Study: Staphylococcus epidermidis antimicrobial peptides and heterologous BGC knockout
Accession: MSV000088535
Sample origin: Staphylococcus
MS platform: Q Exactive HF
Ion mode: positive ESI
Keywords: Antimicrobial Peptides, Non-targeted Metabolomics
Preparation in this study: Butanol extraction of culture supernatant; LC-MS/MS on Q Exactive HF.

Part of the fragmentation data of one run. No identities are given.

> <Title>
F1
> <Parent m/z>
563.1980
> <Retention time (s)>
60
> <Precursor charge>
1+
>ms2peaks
> 343.0769 100,
> 219.1112 18,
> 535.2037 17,
> 353.0612 12,
> 303.3170 7,
> 337.0846 7,
> 428.6926 6,
> 310.0991 6,
> 107.1269 6
END

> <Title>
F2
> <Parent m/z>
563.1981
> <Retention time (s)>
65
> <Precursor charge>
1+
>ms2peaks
> 343.0760 100,
> 535.2034 16,
> 217.2005 16,
> 353.0633 12,
> 337.0879 8,
> 217.2371 6,
> 303.3469 6,
> 217.1677 5,
> 371.0759 5,
> 376.7236 4
END

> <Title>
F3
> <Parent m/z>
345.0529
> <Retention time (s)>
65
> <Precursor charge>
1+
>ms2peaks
> 317.0538 100,
> 217.1321 23,
> 335.0919 20,
> 271.0529 8,
> 303.3291 6,
> 301.0644 6,
> 299.0467 5,
> 254.0253 3
END

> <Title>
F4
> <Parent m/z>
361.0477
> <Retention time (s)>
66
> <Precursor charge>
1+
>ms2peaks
> 333.0529 100,
> 209.0005 20,
> 217.2692 14,
> 303.3290 5,
> 227.0115 5,
> 317.0589 4
END

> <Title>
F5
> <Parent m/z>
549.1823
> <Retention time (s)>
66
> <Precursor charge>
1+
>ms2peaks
> 343.0769 100,
> 521.1853 17,
> 353.0627 17,
> 219.0979 10,
> 219.1222 8,
> 323.0716 7,
> 303.3354 5,
> 66.0700 5
END

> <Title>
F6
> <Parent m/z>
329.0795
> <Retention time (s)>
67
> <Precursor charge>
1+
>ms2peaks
> 301.0857 100,
> 319.0939 40,
> 285.0892 23,
> 217.7592 20,
> 329.0778 19,
> 301.0292 14,
> 283.0768 12,
> 303.0441 11,
> 311.0689 9,
> 267.0782 9
END

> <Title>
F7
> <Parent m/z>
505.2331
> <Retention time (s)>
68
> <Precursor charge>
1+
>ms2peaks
> 313.1067 100,
> 84.9602 68,
> 285.1118 38,
> 331.1180 28,
> 303.1232 18,
> 477.2033 10,
> 102.9706 10,
> 303.3225 10,
> 267.1019 9,
> 295.0970 8
END

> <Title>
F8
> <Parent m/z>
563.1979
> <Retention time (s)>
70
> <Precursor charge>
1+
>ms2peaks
> 343.0768 100,
> 535.2003 18,
> 217.1920 15,
> 353.0596 11,
> 337.0869 8,
> 371.0714 6,
> 343.0290 5
END

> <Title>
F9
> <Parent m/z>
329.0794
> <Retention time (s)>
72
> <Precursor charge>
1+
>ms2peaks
> 301.0858 100,
> 319.0961 50,
> 285.0888 20,
> 329.0799 18,
> 311.0682 13,
> 267.0788 13,
> 301.0293 12,
> 283.0749 9,
> 84.9601 8,
> 283.0193 5
END

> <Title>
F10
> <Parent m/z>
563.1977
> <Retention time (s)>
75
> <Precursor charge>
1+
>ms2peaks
> 343.0766 100,
> 535.2026 19,
> 353.0621 13,
> 337.0876 8,
> 217.8528 7,
> 371.0722 6,
> 325.0663 3
END

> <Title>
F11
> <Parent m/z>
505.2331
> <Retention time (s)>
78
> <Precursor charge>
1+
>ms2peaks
> 313.1066 100,
> 84.9602 61,
> 285.1123 37,
> 331.1171 28,
> 303.1229 19,
> 295.0967 8,
> 102.9708 7,
> 477.2054 7,
> 267.1014 6,
> 303.3150 5
END

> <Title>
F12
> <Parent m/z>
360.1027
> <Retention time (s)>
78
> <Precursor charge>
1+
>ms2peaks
> 337.0870 100,
> 70.0658 24,
> 193.1336 22,
> 219.1079 22,
> 309.0925 18,
> 224.0028 15,
> 307.0773 8,
> 291.0841 8,
> 303.3279 8,
> 196.0099 8
END

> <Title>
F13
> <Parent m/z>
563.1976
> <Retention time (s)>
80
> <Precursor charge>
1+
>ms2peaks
> 343.0767 100,
> 535.2034 20,
> 353.0605 14,
> 337.0876 10,
> 371.0717 5,
> 217.8562 5,
> 325.0642 3
END

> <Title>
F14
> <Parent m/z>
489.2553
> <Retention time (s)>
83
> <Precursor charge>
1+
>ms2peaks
> 297.1293 100,
> 315.1400 62,
> 287.1451 31,
> 193.1333 21,
> 74.0970 12,
> 269.1341 12,
> 479.2781 10,
> 303.3427 8,
> 251.1230 6
END

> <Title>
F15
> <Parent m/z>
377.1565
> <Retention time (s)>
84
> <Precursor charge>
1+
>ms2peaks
> 216.0878 100,
> 345.1296 21,
> 349.0837 20,
> 377.1562 9,
> 219.1317 5,
> 219.1058 5,
> 216.0637 4
END

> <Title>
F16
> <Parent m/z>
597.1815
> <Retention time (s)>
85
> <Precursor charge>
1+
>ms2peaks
> 343.0769 100,
> 353.0604 16,
> 217.0588 12,
> 219.1259 8,
> 371.0740 8,
> 219.1046 6,
> 303.3378 6,
> 569.1867 5,
> 217.0226 4,
> 219.1488 4
END

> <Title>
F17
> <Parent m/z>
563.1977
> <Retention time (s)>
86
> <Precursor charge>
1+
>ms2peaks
> 343.0768 100,
> 535.2037 18,
> 353.0610 14,
> 337.0869 8,
> 371.0728 5,
> 325.0662 4,
> 217.8760 3,
> 193.1334 3
END

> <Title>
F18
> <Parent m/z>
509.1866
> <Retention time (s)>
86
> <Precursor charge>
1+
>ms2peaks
> 317.0601 100,
> 509.1873 18,
> 481.2586 6,
> 303.3156 6,
> 317.0999 6,
> 318.0634 5,
> 195.2066 5
END

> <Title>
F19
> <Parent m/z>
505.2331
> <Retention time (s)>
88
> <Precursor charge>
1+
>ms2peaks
> 313.1070 100,
> 84.9602 69,
> 285.1120 34,
> 331.1177 31,
> 303.1225 23,
> 295.0969 10,
> 102.9708 8,
> 267.1021 5,
> 336.1240 4,
> 313.1494 3
END

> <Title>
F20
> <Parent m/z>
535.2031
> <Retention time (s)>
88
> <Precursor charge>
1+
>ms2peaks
> 343.0763 100,
> 535.2042 17,
> 217.0672 14,
> 217.0938 13,
> 303.3348 9,
> 325.0675 7,
> 173.9279 4
END

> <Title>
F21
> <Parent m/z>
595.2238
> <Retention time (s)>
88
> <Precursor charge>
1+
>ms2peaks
> 375.1035 100,
> 217.0653 47,
> 567.2322 35,
> 337.0854 17,
> 341.0772 16,
> 357.0915 14,
> 303.3331 12,
> 461.1877 8,
> 272.0017 8,
> 385.0869 7
END

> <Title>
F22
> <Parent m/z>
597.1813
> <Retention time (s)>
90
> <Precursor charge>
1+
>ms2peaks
> 343.0766 100,
> 217.1211 29,
> 353.0609 14,
> 569.1873 12,
> 303.3220 8,
> 303.2829 4
END

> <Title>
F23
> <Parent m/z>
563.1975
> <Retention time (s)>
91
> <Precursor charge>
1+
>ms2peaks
> 343.0766 100,
> 535.2036 18,
> 353.0609 14,
> 337.0869 8,
> 371.0717 5,
> 325.0659 3
END

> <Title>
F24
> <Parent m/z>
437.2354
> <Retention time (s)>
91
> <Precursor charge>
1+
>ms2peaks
> 437.2351 100,
> 219.1298 12,
> 244.8858 11,
> 409.0170 6,
> 303.3294 4,
> 216.8927 4,
> 409.1931 3,
> 427.1276 3,
> 118.0240 3
END

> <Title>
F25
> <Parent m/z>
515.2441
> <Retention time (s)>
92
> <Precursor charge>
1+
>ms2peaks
> 515.2445 100,
> 217.0670 26,
> 497.2347 22,
> 451.2267 13,
> 479.2266 8,
> 303.3382 7,
> 469.2363 7,
> 341.0835 7,
> 501.2138 7,
> 271.1237 4
END

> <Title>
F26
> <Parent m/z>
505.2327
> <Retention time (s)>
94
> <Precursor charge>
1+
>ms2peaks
> 313.1068 100,
> 84.9602 64,
> 285.1121 36,
> 331.1176 32,
> 303.1225 21,
> 295.0967 10,
> 102.9707 9,
> 267.1016 5,
> 313.1493 3
END

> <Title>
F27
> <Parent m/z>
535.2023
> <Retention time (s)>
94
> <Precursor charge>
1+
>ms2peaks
> 343.0770 100,
> 535.2004 25,
> 218.0626 11,
> 218.0365 6,
> 325.0658 5,
> 303.3206 4,
> 288.0717 4,
> 341.0841 4,
> 230.2211 3,
> 438.0227 3
END

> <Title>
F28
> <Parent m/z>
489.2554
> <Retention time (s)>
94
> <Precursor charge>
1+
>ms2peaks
> 297.1290 100,
> 315.1401 52,
> 287.1463 30,
> 193.1327 13,
> 269.1342 12,
> 479.2693 10,
> 303.3284 10,
> 279.1194 8,
> 251.1238 5
END

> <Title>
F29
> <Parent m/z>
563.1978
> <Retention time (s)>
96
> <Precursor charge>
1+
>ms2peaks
> 343.0766 100,
> 535.2037 19,
> 353.0610 14,
> 337.0871 9,
> 371.0722 5,
> 217.0830 4,
> 325.0667 4
END

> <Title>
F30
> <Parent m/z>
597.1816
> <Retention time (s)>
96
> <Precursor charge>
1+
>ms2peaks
> 343.0767 100,
> 353.0607 17,
> 569.1844 10,
> 371.0706 9,
> 325.0668 4,
> 327.0793 3
END

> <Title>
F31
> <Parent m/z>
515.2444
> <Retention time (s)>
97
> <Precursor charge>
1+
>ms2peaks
> 515.2450 100,
> 497.2314 23,
> 451.2268 12,
> 341.0800 9,
> 469.2372 9,
> 303.3303 8,
> 323.1172 8,
> 423.2333 6,
> 332.1002 5,
> 201.0926 4
END

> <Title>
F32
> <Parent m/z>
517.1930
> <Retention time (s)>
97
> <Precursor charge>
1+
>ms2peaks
> 343.0767 100,
> 219.1407 17,
> 325.1138 13,
> 499.2384 7,
> 325.0717 7,
> 326.9968 6,
> 307.1035 6,
> 311.0018 5,
> 330.9888 5,
> 143.0256 5
END

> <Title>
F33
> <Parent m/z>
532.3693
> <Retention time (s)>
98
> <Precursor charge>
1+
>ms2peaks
> 74.0970 100,
> 504.2296 50,
> 219.1367 22,
> 57.0707 11,
> 193.1329 7,
> 219.1162 6,
> 264.7476 6,
> 222.1835 5,
> 112.0543 5
END

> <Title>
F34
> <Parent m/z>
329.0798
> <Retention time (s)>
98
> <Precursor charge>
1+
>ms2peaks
> 301.0857 100,
> 319.0964 40,
> 329.0811 10,
> 285.0886 9,
> 283.0741 8,
> 267.0786 7,
> 84.9602 7,
> 311.0694 4
END

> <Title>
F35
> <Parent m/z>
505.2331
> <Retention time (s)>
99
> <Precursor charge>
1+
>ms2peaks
> 313.1067 100,
> 84.9602 68,
> 285.1118 37,
> 331.1172 29,
> 303.1226 23,
> 295.0960 10,
> 102.9706 10,
> 267.1018 6
END

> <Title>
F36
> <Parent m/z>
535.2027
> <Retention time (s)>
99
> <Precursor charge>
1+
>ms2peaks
> 343.0768 100,
> 535.2012 24,
> 217.0953 15,
> 217.0692 7,
> 303.3411 5,
> 343.0294 4,
> 152.9387 3
END

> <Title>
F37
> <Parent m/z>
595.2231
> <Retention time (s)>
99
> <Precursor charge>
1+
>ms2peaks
> 375.1029 100,
> 567.2309 35,
> 357.0926 15,
> 385.0850 13,
> 341.0795 10,
> 337.0860 9,
> 272.0036 7,
> 549.2231 7,
> 303.3358 7,
> 300.0211 6
END

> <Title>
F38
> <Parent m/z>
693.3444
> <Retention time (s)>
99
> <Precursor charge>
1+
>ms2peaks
> 501.2192 100,
> 193.1324 13,
> 303.3147 10,
> 360.1382 10,
> 303.3478 7,
> 137.0702 7,
> 483.2144 6,
> 61.9942 6,
> 313.8903 6
END

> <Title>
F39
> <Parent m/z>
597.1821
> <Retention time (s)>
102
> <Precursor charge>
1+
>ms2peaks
> 343.0768 100,
> 353.0611 15,
> 569.1869 13,
> 371.0725 6,
> 325.0668 3
END

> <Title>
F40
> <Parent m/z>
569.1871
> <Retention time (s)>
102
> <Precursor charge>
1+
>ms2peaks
> 343.0776 100,
> 303.3360 12,
> 569.1951 11,
> 381.4562 7,
> 72.9578 5
END

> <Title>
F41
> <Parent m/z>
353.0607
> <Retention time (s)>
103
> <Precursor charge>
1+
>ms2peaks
> 343.0770 100,
> 325.0538 12,
> 217.0325 12,
> 353.0596 6,
> 91.0547 5,
> 217.0578 5,
> 343.0288 4
END

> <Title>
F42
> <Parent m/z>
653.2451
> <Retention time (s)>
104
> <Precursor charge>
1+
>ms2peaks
> 343.0768 100,
> 409.1227 25,
> 427.1346 24,
> 219.1873 10,
> 569.1837 7,
> 303.3194 4,
> 325.0662 3
END

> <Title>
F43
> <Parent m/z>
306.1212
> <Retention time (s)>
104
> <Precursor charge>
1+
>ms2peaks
> 306.1170 100,
> 136.0619 88,
> 218.0267 31,
> 69.0706 15,
> 303.3227 10,
> 300.7153 7,
> 137.0684 6,
> 87.9784 5,
> 152.0042 5
END

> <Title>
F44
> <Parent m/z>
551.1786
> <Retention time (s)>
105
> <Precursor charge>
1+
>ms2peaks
> 343.0770 100,
> 216.9550 24,
> 325.0652 9,
> 325.1122 7,
> 303.3394 4,
> 390.6612 4,
> 226.9453 3
END

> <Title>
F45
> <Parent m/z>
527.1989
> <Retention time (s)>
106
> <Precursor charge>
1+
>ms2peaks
> 301.0862 100,
> 319.0961 62,
> 219.1267 10,
> 283.0774 7,
> 527.2016 5,
> 219.1518 5,
> 303.3155 4
END

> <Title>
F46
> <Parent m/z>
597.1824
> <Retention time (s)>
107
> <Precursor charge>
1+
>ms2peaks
> 343.0768 100,
> 353.0610 15,
> 569.1879 13,
> 371.0715 8,
> 325.0664 4
END

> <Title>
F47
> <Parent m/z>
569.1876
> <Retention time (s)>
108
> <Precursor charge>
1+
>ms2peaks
> 343.0769 100,
> 219.1409 20,
> 342.9906 12,
> 361.0006 9,
> 341.0833 7,
> 366.0020 7,
> 461.5016 5,
> 59.9424 4
END

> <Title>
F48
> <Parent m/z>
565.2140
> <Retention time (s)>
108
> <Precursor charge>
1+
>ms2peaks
> 343.0768 100,
> 537.2188 19,
> 217.1810 16,
> 353.0610 13,
> 303.3349 4,
> 301.0890 3,
> 371.0719 3
END

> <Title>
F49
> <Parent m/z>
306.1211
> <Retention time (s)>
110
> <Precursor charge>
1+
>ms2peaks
> 136.0618 100,
> 306.1203 50,
> 69.0705 17,
> 137.0687 7,
> 139.1118 6
END

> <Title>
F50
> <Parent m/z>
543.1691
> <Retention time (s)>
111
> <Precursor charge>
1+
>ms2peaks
> 317.0576 100,
> 217.1186 27,
> 299.0484 11,
> 318.0609 8,
> 303.3245 8,
> 300.0514 7,
> 271.0531 4,
> 70.0658 4,
> 335.0944 4,
> 456.5378 4
END

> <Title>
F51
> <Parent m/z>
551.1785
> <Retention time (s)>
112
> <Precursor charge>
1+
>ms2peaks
> 343.0767 100,
> 219.1318 11,
> 325.0661 9,
> 325.1139 8,
> 288.0706 4,
> 307.1045 4,
> 110.0290 4,
> 297.0683 3,
> 511.6216 3,
> 342.0832 3
END

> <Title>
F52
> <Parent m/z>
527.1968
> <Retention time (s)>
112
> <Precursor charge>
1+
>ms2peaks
> 301.0855 100,
> 319.0962 46,
> 283.0777 11,
> 219.1454 10,
> 301.0466 5,
> 155.9648 3,
> 282.9353 3,
> 489.5827 3
END

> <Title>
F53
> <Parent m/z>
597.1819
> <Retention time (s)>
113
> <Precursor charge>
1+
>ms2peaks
> 343.0767 100,
> 353.0612 15,
> 569.1881 12,
> 371.0721 3,
> 325.0663 3
END

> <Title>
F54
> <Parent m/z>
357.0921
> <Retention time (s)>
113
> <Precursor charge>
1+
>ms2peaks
> 343.0767 100,
> 216.9764 38,
> 329.0486 17,
> 303.3181 10,
> 91.0584 9,
> 287.0078 8,
> 318.0600 7,
> 357.0901 6,
> 303.3519 5,
> 217.0712 5
END

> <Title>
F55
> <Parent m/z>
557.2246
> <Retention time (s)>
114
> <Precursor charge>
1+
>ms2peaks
> 313.1028 100,
> 303.1189 73,
> 331.1146 39,
> 321.1292 20,
> 218.7746 17,
> 285.1082 9,
> 240.0591 5,
> 317.0560 5,
> 303.1571 5,
> 318.0624 5
END

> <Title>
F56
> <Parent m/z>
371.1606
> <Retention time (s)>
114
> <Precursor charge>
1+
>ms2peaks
> 371.1600 100,
> 241.0982 13,
> 219.1459 8,
> 343.0767 8,
> 353.1485 6,
> 130.0654 6,
> 301.1190 4,
> 157.0748 4,
> 293.0235 4,
> 242.0892 3
END

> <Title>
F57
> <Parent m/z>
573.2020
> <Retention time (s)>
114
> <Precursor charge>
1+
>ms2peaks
> 301.0860 100,
> 319.0967 45,
> 329.0811 30,
> 283.0750 8,
> 347.0917 7,
> 219.1396 7,
> 345.0754 6,
> 324.1052 3
END

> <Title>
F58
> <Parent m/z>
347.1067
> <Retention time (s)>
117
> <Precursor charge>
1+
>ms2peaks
> 319.0736 100,
> 347.1068 95,
> 139.0844 29,
> 196.0948 8,
> 217.0438 6,
> 258.0569 6,
> 329.0952 5,
> 219.1446 4,
> 128.0438 4,
> 303.3234 4
END

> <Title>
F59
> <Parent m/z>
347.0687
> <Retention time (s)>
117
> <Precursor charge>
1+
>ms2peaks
> 319.0739 100,
> 139.0844 18,
> 219.1303 12,
> 329.0950 6,
> 258.0573 5,
> 301.0633 4,
> 342.0852 3
END

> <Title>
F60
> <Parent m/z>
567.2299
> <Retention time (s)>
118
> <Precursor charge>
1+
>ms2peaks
> 345.0925 100,
> 539.2328 23,
> 219.1326 15,
> 284.0768 13,
> 355.0715 5,
> 208.1120 4,
> 236.2260 4,
> 62.0835 3,
> 101.9927 3
END

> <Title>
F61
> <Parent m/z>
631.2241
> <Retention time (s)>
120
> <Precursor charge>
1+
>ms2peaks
> 391.0766 100,
> 409.0872 74,
> 299.0146 20,
> 210.9828 14,
> 300.0224 12,
> 603.2326 11,
> 303.0460 10,
> 285.0345 9,
> 373.0681 6,
> 272.0033 5
END

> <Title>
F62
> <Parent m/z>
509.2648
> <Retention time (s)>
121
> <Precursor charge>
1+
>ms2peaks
> 84.9602 100,
> 315.1224 92,
> 333.1335 51,
> 287.1278 50,
> 305.1388 41,
> 216.9746 23,
> 269.1168 20,
> 217.0012 18,
> 303.3301 12,
> 102.9706 11
END

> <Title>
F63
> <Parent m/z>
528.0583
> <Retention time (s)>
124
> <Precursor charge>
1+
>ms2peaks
> 342.9898 100,
> 361.0003 74,
> 366.0060 30,
> 396.9991 10,
> 421.0009 7,
> 324.9784 6,
> 385.0000 5,
> 303.3359 4
END

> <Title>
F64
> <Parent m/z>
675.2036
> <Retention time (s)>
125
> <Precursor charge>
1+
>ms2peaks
> 382.0869 100,
> 364.0751 47,
> 392.0739 26,
> 218.0644 20,
> 235.0199 14,
> 218.0907 12,
> 303.3253 8,
> 346.0658 7,
> 629.1936 6,
> 130.0644 6
END

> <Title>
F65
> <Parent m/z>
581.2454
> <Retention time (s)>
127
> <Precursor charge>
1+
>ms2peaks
> 345.0920 100,
> 553.2477 34,
> 86.0968 10,
> 284.0782 8,
> 102.0145 6,
> 100.9922 5,
> 120.0796 5
END

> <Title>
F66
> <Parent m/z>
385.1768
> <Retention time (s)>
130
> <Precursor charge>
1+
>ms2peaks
> 385.1794 100,
> 255.1132 17,
> 219.1233 16,
> 367.1693 7,
> 287.2055 6,
> 251.9305 5,
> 303.3334 5,
> 233.9178 5,
> 357.1305 5,
> 63.0791 4
END

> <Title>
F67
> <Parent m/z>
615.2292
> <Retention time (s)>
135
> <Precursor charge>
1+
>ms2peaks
> 359.1080 100,
> 345.0925 99,
> 587.2360 33,
> 298.0923 11,
> 219.1180 8,
> 219.1441 6,
> 120.0809 6,
> 284.0759 5,
> 387.1042 4,
> 358.1120 4
END

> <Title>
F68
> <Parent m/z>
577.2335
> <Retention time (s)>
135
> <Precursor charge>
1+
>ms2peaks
> 303.1013 100,
> 321.1118 41,
> 331.0959 23,
> 217.1636 16,
> 217.1901 13,
> 303.3162 7,
> 303.3522 7,
> 285.0917 5,
> 185.8815 5,
> 198.2134 5
END

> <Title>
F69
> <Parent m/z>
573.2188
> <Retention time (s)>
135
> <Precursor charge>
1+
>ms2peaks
> 345.0925 100,
> 217.0350 21,
> 573.2184 15,
> 217.0094 9,
> 303.3254 7,
> 284.0722 5,
> 141.9032 4,
> 178.0536 4,
> 79.9823 4,
> 434.1509 4
END

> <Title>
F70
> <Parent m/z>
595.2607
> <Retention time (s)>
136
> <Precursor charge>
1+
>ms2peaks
> 359.1082 100,
> 567.2657 25,
> 219.1392 14,
> 298.0927 10,
> 86.0971 4,
> 369.0955 4,
> 290.2139 4,
> 62.9001 4,
> 574.4551 4,
> 53.9070 4
END

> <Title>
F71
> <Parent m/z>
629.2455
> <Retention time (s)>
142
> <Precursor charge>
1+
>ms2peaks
> 359.1078 100,
> 393.0949 32,
> 216.9364 25,
> 601.2474 22,
> 219.1252 14,
> 375.0820 14,
> 298.0920 11,
> 303.3380 11,
> 219.1455 11,
> 302.0374 11
END

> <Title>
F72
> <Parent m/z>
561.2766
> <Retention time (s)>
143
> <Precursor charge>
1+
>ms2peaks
> 533.2816 100,
> 86.0970 39,
> 404.2012 17,
> 154.1589 16,
> 181.1699 14,
> 219.1372 13,
> 353.1172 13,
> 392.2011 12,
> 390.1862 11,
> 325.1218 11
END

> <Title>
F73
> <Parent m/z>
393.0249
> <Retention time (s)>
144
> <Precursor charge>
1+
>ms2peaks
> 393.0252 100,
> 179.0400 83,
> 178.0317 66,
> 314.9934 44,
> 162.0371 19,
> 186.0374 17,
> 219.1207 16,
> 333.0029 11,
> 204.0484 10,
> 302.9926 9
END

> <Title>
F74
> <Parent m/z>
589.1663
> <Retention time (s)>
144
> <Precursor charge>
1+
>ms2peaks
> 353.0138 100,
> 381.0103 39,
> 362.9980 33,
> 561.1710 31,
> 337.0179 20,
> 216.9322 20,
> 307.0074 19,
> 216.9589 18,
> 325.1239 9,
> 335.0019 9
END

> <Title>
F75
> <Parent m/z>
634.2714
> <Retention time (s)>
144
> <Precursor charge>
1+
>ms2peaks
> 398.1189 100,
> 380.1085 24,
> 130.0652 13,
> 362.0985 12,
> 303.3237 9,
> 408.1028 7,
> 324.3727 6,
> 70.0659 6,
> 337.1005 6,
> 130.8501 5
END

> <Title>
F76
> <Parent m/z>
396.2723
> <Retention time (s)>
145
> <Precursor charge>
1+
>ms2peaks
> 396.2723 100,
> 373.1020 15,
> 368.0752 12,
> 130.0654 6,
> 330.9878 6,
> 203.1179 5,
> 326.9951 5,
> 373.1479 4,
> 64.9179 3
END

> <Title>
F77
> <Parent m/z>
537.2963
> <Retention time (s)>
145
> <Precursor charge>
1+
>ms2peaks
> 329.1383 100,
> 84.9603 67,
> 301.1434 60,
> 347.1488 52,
> 319.1547 43,
> 217.0480 22,
> 283.1333 16,
> 311.1289 10,
> 102.9704 8,
> 303.3136 7
END

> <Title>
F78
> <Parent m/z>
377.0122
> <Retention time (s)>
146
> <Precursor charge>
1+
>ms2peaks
> 377.0123 100,
> 164.0164 87,
> 165.0241 25,
> 298.9803 17,
> 148.0216 13,
> 316.9914 11,
> 207.0351 11,
> 286.9809 11,
> 277.0642 11,
> 190.0325 8
END

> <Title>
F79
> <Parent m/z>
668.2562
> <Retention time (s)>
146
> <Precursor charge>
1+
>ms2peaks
> 398.1191 100,
> 380.1083 18,
> 219.1216 13,
> 130.0653 12,
> 362.0974 10,
> 359.1096 8,
> 622.2504 8,
> 432.1011 7,
> 219.1474 6,
> 408.1010 6
END

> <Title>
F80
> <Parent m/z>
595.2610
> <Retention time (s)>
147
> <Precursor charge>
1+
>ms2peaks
> 359.1082 100,
> 567.2691 16,
> 218.7531 14,
> 298.0916 9,
> 385.8915 4,
> 235.8517 4,
> 485.8031 4,
> 336.8772 3,
> 86.0968 3
END

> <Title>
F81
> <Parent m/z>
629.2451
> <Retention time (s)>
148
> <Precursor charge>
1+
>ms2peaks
> 359.1082 100,
> 601.2518 19,
> 298.0929 10,
> 393.0925 8,
> 303.3334 6,
> 369.0904 5,
> 375.0797 4,
> 387.1021 4,
> 280.0810 3,
> 369.0279 3
END

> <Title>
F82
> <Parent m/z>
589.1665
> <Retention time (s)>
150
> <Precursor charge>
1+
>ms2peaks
> 353.0139 100,
> 362.9960 41,
> 217.9137 38,
> 381.0099 34,
> 561.1686 18,
> 307.0087 16,
> 337.0191 16,
> 319.1514 10,
> 399.1211 9,
> 335.0057 7
END

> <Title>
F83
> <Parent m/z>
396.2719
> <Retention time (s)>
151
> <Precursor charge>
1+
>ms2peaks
> 396.2720 100,
> 373.1006 20,
> 368.0764 17,
> 355.0949 4,
> 326.9946 3,
> 187.1328 3,
> 95.0842 3,
> 144.0370 3,
> 372.1024 3,
> 364.0845 3
END

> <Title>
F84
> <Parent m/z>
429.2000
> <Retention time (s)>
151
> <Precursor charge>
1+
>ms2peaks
> 429.2033 100,
> 343.1268 24,
> 91.0579 23,
> 234.0853 17,
> 406.0861 14,
> 301.1188 13,
> 188.0704 13,
> 359.0283 12,
> 219.1197 12,
> 299.1389 11
END

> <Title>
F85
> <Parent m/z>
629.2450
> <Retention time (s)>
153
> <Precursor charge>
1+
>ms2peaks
> 359.1080 100,
> 601.2503 15,
> 298.0917 11,
> 369.0931 3,
> 387.1035 3
END

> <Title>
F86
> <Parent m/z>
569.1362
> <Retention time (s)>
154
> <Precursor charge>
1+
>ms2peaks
> 333.0895 100,
> 345.0279 37,
> 569.1390 12,
> 272.0738 10,
> 363.0395 6,
> 303.3264 5,
> 507.7003 3,
> 327.0202 3
END

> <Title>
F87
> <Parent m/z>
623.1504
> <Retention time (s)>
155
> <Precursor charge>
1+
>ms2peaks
> 353.0134 100,
> 381.0082 53,
> 362.9985 42,
> 359.1079 40,
> 307.0081 30,
> 337.0189 23,
> 595.1573 23,
> 335.0030 10,
> 303.3304 9,
> 298.0934 6
END

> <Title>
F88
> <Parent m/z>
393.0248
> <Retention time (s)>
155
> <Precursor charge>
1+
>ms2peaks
> 179.0401 100,
> 393.0251 99,
> 178.0323 64,
> 314.9932 53,
> 162.0372 21,
> 302.9947 15,
> 186.0372 14,
> 333.0055 13,
> 204.0481 12,
> 275.0562 9
END

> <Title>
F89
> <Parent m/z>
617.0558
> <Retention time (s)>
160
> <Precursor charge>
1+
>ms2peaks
> 353.0133 100,
> 381.0084 49,
> 307.0077 36,
> 362.9991 32,
> 337.0183 22,
> 217.8690 16,
> 217.8950 8,
> 313.0562 7,
> 335.0019 6,
> 319.0074 6
END

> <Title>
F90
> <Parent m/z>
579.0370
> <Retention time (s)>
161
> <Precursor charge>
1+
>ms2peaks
> 579.0375 100,
> 342.9897 75,
> 361.0005 58,
> 324.9837 4,
> 343.0379 3,
> 366.0065 2
END

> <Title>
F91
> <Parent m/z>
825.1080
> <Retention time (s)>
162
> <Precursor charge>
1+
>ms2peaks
> 589.0613 100,
> 307.0077 47,
> 353.0134 37,
> 571.0511 12,
> 335.0032 8,
> 219.1460 4,
> 589.1696 3,
> 588.0666 3
END

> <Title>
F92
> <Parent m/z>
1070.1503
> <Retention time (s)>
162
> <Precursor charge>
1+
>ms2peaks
> 563.0427 100,
> 326.9952 26,
> 581.0530 26,
> 217.0304 23,
> 312.9783 17,
> 330.9906 13,
> 340.9731 9,
> 298.9992 9,
> 358.9840 6,
> 303.3149 6
END

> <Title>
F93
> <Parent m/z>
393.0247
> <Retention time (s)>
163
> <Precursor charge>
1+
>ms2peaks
> 393.0255 100,
> 179.0398 75,
> 178.0320 62,
> 314.9933 45,
> 162.0376 20,
> 186.0371 19,
> 275.0549 17,
> 302.9935 17,
> 333.0013 12,
> 204.0483 11
END

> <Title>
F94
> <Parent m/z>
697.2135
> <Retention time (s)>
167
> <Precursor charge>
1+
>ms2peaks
> 393.0923 100,
> 375.0817 38,
> 302.0372 24,
> 669.2193 13,
> 332.0749 8,
> 403.0761 5,
> 301.0305 4,
> 350.9986 4
END

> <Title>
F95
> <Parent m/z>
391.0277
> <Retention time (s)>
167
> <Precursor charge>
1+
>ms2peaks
> 179.0398 100,
> 391.0277 82,
> 178.0320 61,
> 312.9960 60,
> 368.0764 37,
> 162.0373 28,
> 186.0374 24,
> 295.0215 18,
> 277.0205 17,
> 234.0138 17
END

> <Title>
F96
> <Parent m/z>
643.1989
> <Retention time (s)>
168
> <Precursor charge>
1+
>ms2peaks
> 367.0739 100,
> 276.0187 31,
> 368.0769 16,
> 275.0115 12,
> 349.0622 9,
> 238.0437 4,
> 258.0086 4,
> 390.0916 4,
> 350.0692 3,
> 306.0570 3
END

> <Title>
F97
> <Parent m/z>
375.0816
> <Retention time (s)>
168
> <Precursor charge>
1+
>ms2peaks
> 302.0376 100,
> 375.0818 79,
> 332.0755 21,
> 352.1056 19,
> 210.9825 14,
> 180.1751 12,
> 301.0298 12,
> 91.0548 11,
> 219.1968 9,
> 350.0870 9
END

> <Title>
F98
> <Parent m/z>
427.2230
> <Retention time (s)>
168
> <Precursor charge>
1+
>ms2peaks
> 427.2218 100,
> 297.1609 14,
> 267.9480 9,
> 118.0056 8,
> 176.9436 6,
> 409.2169 6,
> 353.1501 6,
> 291.9948 5,
> 82.8712 5,
> 288.1934 5
END

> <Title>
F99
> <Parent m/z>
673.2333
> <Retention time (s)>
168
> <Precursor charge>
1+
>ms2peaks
> 351.1016 100,
> 333.0910 27,
> 379.0977 14,
> 260.0461 12,
> 345.0295 8,
> 369.1089 5,
> 137.9122 5,
> 61.0860 4,
> 297.9515 4,
> 69.0314 4
END

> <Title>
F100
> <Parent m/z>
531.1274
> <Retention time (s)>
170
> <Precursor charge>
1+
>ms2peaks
> 441.0953 100,
> 531.1273 40,
> 285.0393 11,
> 113.0210 11,
> 218.8457 10,
> 321.0147 9,
> 399.0831 7,
> 423.0827 7,
> 411.0811 6,
> 221.0470 6
END

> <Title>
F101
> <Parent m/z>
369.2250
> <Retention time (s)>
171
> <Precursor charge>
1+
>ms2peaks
> 369.2253 100,
> 327.0784 18,
> 364.0010 8,
> 345.0295 5,
> 350.9985 4,
> 333.1750 3,
> 210.0252 3,
> 233.0376 3,
> 100.0317 3,
> 182.9763 2
END

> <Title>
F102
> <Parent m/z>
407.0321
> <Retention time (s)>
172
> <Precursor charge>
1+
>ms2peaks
> 342.9893 100,
> 360.9998 76,
> 219.1444 16,
> 366.0060 15,
> 150.0235 9,
> 352.9869 9,
> 232.0727 5,
> 169.9103 5
END

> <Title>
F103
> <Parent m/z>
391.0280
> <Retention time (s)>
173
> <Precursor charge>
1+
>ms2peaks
> 179.0399 100,
> 391.0276 70,
> 312.9961 60,
> 178.0321 42,
> 162.0372 29,
> 186.0372 23,
> 234.0138 17,
> 300.9963 16,
> 203.0638 12,
> 204.0479 11
END

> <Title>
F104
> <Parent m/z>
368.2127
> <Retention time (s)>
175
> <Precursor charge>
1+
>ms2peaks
> 368.2120 100,
> 363.0012 34,
> 181.1699 24,
> 344.9896 17,
> 219.1263 9,
> 136.0615 7,
> 345.0333 5,
> 146.0600 5,
> 178.2220 3,
> 204.1763 3
END

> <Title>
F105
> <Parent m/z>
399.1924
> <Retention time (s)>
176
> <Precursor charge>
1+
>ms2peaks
> 399.1917 100,
> 255.1124 14,
> 219.1458 13,
> 219.1219 13,
> 303.3357 8,
> 136.0614 7,
> 212.7760 6,
> 358.1741 6,
> 267.0664 5,
> 88.9063 5
END

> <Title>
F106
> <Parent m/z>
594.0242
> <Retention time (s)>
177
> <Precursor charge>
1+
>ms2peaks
> 594.0248 100,
> 217.0934 15,
> 219.1482 11,
> 217.0575 9,
> 342.9897 8,
> 360.9992 7,
> 303.3158 7,
> 219.1274 7,
> 509.2378 5,
> 578.5902 5
END

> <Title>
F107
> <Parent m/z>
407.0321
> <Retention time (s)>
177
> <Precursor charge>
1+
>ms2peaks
> 342.9896 100,
> 361.0007 87,
> 366.0061 28,
> 352.9878 8,
> 303.3186 8,
> 364.9882 8,
> 260.0743 6,
> 150.0245 5,
> 231.9731 5,
> 303.3561 4
END

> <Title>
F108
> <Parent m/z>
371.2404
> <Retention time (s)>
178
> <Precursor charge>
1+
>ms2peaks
> 371.2413 100,
> 219.1289 20,
> 151.0754 11,
> 303.3181 8,
> 84.0813 6,
> 152.0786 6,
> 89.0600 6,
> 207.1936 6,
> 81.9559 6,
> 200.9976 5
END

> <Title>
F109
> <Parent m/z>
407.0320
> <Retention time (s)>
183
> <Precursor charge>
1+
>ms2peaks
> 342.9897 100,
> 361.0003 79,
> 366.0064 23,
> 219.0815 14,
> 324.9766 7,
> 150.0226 4,
> 364.9863 4,
> 342.9418 4,
> 350.9969 4,
> 258.8519 4
END

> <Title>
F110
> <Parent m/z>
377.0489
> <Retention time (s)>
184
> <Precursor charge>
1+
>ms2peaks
> 377.0489 100,
> 207.0712 75,
> 206.0639 22,
> 178.0325 10,
> 303.3158 7,
> 277.0988 6,
> 353.9870 5,
> 270.9438 5,
> 213.0661 5,
> 331.0484 5
END

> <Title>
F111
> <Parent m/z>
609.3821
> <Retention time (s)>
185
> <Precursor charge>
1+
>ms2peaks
> 609.3831 100,
> 219.1384 23,
> 350.9965 10,
> 466.1357 7,
> 156.0241 6,
> 93.0453 5,
> 53.8968 5
END

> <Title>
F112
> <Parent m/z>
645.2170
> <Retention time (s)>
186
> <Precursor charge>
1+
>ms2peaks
> 350.9981 100,
> 527.1156 21,
> 609.1944 8,
> 539.3330 6
END

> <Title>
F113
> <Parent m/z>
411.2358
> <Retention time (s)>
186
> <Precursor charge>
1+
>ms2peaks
> 411.2360 100,
> 343.9979 21,
> 364.9970 17,
> 327.0789 17,
> 351.2142 17,
> 297.9922 8,
> 350.2749 7,
> 304.1981 6,
> 325.9908 6,
> 374.1015 6
END

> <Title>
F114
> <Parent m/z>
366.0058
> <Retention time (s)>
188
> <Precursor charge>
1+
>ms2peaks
> 342.9899 100,
> 361.0003 79,
> 366.0061 10,
> 263.0816 8,
> 324.9794 6,
> 309.0860 3
END

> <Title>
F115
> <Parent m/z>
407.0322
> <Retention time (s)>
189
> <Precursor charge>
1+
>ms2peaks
> 342.9897 100,
> 361.0006 83,
> 366.0052 21,
> 303.3376 8,
> 324.9796 6,
> 352.9865 6,
> 287.1464 6,
> 150.0219 5,
> 350.9981 5,
> 365.9606 5
END

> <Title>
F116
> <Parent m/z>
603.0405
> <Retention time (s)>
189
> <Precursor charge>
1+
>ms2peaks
> 603.0388 100,
> 350.9981 23,
> 303.3192 12,
> 67.0031 6,
> 285.8848 6
END

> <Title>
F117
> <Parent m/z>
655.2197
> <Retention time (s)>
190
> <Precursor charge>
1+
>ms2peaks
> 267.0678 100,
> 245.0470 45,
> 285.0789 38,
> 349.1458 30,
> 367.1584 25,
> 229.0520 19,
> 218.7772 18,
> 342.9901 14,
> 257.0851 9,
> 361.0023 8
END

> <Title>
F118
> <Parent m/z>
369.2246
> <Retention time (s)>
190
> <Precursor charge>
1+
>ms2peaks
> 369.2296 100,
> 269.1055 28,
> 351.1813 22,
> 229.0752 16,
> 333.1735 16,
> 327.0782 10,
> 364.0013 10,
> 287.1161 7,
> 247.0854 6,
> 345.0276 6
END
